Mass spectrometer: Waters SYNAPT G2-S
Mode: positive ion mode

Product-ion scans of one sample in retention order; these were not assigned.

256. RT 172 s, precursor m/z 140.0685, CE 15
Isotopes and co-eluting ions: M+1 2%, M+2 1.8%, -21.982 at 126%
M/Z: 117.0111 136.3607
norm. int.: 999 806

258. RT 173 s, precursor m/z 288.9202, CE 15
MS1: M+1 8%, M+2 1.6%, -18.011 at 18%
M/Z: 171.8573 258.9640 232.8343 256.9196 133.9065 256.9315 232.8420 195.8736 210.8701 215.8231 230.9074 248.8434 186.8978 211.8642 212.8734 133.9934 213.0419 252.8976 237.8665 180.8714 158.8904 206.9011
norm. int.: 999 838 690 688 682 628 579 568 568 568 568 568 539 539 539 509 509 509 508 507 479 479

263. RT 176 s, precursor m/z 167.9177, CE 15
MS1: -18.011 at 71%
M/Z: 118.6648 107.9325 118.6802 122.3989 147.0252
norm. int.: 999 384 384 384 359

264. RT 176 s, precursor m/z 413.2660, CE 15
M/Z: 249.8377 397.8143 126.9708 220.9344 397.8268 156.8899 295.2003 267.8094 334.7869 335.8527 355.7979 356.7659 312.7725 133.1036 172.8902 300.8291 353.7771 144.9283 322.8260 352.8114 369.8283 220.2219
norm. int.: 999 767 566 566 566 533 533 483 483 450 450 450 433 400 400 400 400 383 383 383 383 366

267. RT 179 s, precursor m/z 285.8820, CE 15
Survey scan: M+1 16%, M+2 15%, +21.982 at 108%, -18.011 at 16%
M/Z: 209.8730 227.8841 210.8729 132.9068 241.8881 194.8690 211.8757 162.0507 123.0583 250.9017 251.8557 150.9169 245.8913 246.9000 144.8678 211.8678 189.9563 111.8925 186.1068 220.7648 222.9009 202.1558
norm. int.: 999 240 181 123 115 89 85 80 74 71 61 58 58 58 56 51 50 48 48 48 48 47

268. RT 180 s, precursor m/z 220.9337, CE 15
M/Z: 132.9062 150.9152 151.9234 132.9024 140.9568 171.8771 116.0595 134.9123 180.8674 133.9140 120.9521 113.9059 148.9113 139.9034 133.9251 145.0759
norm. int.: 999 779 779 672 446 414 382 334 334 329 318 286 286 255 239 239

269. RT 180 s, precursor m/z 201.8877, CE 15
M/Z: 144.9085 116.0257 113.9685 138.9853 145.9116 112.1134 106.9599 126.9712 149.9047 128.9098 129.1400 145.0602
norm. int.: 999 733 599 533 511 488 466 466 466 400 355 311

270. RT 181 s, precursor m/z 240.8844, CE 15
M/Z: 164.9879 120.0799 196.9475 228.0982 152.9191 110.9830 130.9704 184.9231 190.8701 171.1016 178.9044 194.9619 205.8779 151.9211 152.1906
norm. int.: 999 905 872 843 687 624 593 593 593 562 562 562 531 468 468

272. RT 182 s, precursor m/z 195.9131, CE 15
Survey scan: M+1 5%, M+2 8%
M/Z: 140.9154 120.9535 131.0588 105.0841 139.9673 121.0490 178.0343 132.9023 145.0207 139.0742 138.9115 140.9585 106.0708 108.0537 130.9098 163.8696 120.9578
norm. int.: 999 653 627 568 529 490 490 470 431 411 372 333 294 294 294 294 165

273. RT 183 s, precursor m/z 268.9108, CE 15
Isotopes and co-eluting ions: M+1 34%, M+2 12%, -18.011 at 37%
M/Z: 210.8775 217.1323 204.9069 132.9068 199.8839 210.8848 224.9154 227.8612 194.9254 224.9056 112.8960 233.8619 128.8738 211.8685 209.8670 234.8634 162.9314 180.9184 171.8600 198.9277 198.9339 192.8699
norm. int.: 999 852 742 698 611 573 547 546 545 523 502 502 480 457 437 437 415 414 409 393 393 371

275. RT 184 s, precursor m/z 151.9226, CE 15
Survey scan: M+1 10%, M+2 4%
M/Z: 110.9765
norm. int.: 999

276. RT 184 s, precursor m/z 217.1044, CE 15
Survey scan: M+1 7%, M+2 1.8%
M/Z: 124.9175 132.9058 134.0696 131.9144
norm. int.: 999 749 749 472

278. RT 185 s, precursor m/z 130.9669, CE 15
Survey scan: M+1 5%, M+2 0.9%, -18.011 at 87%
M/Z: 111.1627 112.9550 114.0710 127.4696 111.1676
norm. int.: 999 454 428 353 185

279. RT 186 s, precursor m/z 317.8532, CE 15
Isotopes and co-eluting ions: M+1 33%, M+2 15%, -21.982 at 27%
M/Z: 215.8251 256.8495 208.1505 171.8610 149.1335 194.8338 118.9214 159.0119 234.8726 162.8863 227.8673 313.6707 124.9005 128.8961 197.8689 234.8394 257.8993 216.8741 140.1236 117.9117 173.0147 181.9011
norm. int.: 999 593 525 508 440 406 390 372 372 356 356 339 335 322 322 322 322 305 288 271 254 254

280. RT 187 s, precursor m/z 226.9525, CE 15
M/Z: 149.9083 132.9047 150.9091 192.9798 147.9143 168.9034 204.8369 202.0765 132.0886 148.9201 149.9622 163.9233 176.9057 178.9541 160.9137 168.9176 208.9443 161.8907 167.8785 170.9058 140.9189 147.9923
norm. int.: 999 950 409 201 187 187 180 166 160 139 132 132 125 125 118 118 118 111 111 111 104 104

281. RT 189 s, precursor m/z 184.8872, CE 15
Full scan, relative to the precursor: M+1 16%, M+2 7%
M/Z: 170.0796 114.9181 167.9175 102.9560 166.0704 149.9051
norm. int.: 999 777 707 463 463 341

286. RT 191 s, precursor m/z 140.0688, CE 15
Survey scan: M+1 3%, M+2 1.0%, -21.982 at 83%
M/Z: 100.9566 102.0156 125.2573
norm. int.: 999 906 845

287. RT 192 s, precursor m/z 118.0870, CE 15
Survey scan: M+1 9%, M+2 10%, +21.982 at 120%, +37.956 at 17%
M/Z: 104.6750
norm. int.: 999

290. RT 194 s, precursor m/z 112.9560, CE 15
M/Z: 112.7838
norm. int.: 999

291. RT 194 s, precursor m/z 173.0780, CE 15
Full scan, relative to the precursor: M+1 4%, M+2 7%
M/Z: 120.9250 130.9413 138.9650 156.9906
norm. int.: 999 767 384 384

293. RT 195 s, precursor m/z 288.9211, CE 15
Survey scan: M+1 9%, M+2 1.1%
M/Z: 130.9263 185.8897 188.8584 155.8956 211.8653 254.8790 227.8780 193.8588 149.0381 138.8707 132.9043 196.8708 160.0426 171.8571 210.9622 270.8447 149.9163 210.8773 235.1835 156.8870 229.8748 255.8792
norm. int.: 999 973 973 948 871 870 845 743 717 714 666 666 665 615 615 615 538 538 512 510 487 435

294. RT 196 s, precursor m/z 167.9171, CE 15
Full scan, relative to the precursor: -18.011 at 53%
M/Z: 105.0733 112.9567 112.9605
norm. int.: 999 785 362

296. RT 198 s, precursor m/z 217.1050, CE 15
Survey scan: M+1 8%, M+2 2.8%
M/Z: 217.1031 132.9019 194.8498 127.9476 114.0925 141.0114 111.8931 212.1034 157.0253 202.0718 118.0701 201.0443 129.8982 115.0537 168.9216 204.8333 151.1655 130.9064 140.9081 141.0053
norm. int.: 999 794 556 524 508 460 445 381 365 334 318 318 313 302 302 302 254 238 238 238

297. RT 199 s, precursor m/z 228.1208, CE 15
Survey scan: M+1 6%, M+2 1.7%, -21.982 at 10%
M/Z: 149.9052 150.9094 212.9220 164.9859 223.7403 167.9176 133.9147 115.8502 158.0851 160.1145 192.9774 169.8731 151.9067 168.2066 148.9097 118.9666 124.8934 153.1344 172.9362 195.0046 209.9400 116.9336
norm. int.: 999 999 921 827 640 593 515 514 500 437 435 421 406 390 359 297 297 297 297 297 297 281

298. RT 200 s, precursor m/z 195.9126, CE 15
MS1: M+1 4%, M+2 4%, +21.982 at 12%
M/Z: 138.9641 120.9558 145.8860 132.9024 168.9302 138.9476 106.9513 120.9511
norm. int.: 999 431 224 196 149 140 131 60

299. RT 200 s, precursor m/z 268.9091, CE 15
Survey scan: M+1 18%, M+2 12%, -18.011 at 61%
M/Z: 154.0345 180.9185 210.8804 150.9132 182.9415 213.8822 235.8593 181.8958 112.9007 198.0920 192.0178 224.9561 181.9339 216.8781 132.9905 240.9304 130.8714 178.9955 204.8766 252.9568 198.9338 233.2710
norm. int.: 999 862 705 685 666 646 607 588 568 568 548 548 509 509 490 490 470 470 450 450 431 431

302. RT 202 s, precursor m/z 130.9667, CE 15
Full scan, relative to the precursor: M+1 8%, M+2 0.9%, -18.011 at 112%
M/Z: 116.1454
norm. int.: 999

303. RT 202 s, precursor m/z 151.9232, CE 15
M/Z: 124.0477 132.2036 119.9483 140.6785 112.9661
norm. int.: 999 950 731 634 463

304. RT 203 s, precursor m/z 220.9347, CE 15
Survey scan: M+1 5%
M/Z: 133.9111 130.8993 133.9163 134.0969 130.9115 124.0597 169.9290 179.9292 120.9534 116.0666 144.8603 125.0837 165.9215 166.0796 103.0531 133.9040 164.8307 135.0826 153.9134 175.0956 160.8878 147.9130
norm. int.: 999 455 394 377 339 329 310 280 271 261 229 223 194 194 184 184 184 183 174 174 155 135

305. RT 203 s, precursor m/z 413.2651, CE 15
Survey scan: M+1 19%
M/Z: 265.8068 164.9356 212.8879 249.8411 290.7689 300.9100 358.8055 329.8497 204.8365 292.7559 319.8195 246.8761 334.8268 166.8693 219.8849 220.8197 196.9408 230.9198 243.8005 257.8542 285.8105 326.7804
norm. int.: 999 821 799 765 621 621 599 577 555 555 533 511 511 488 488 466 444 444 422 422 422 377
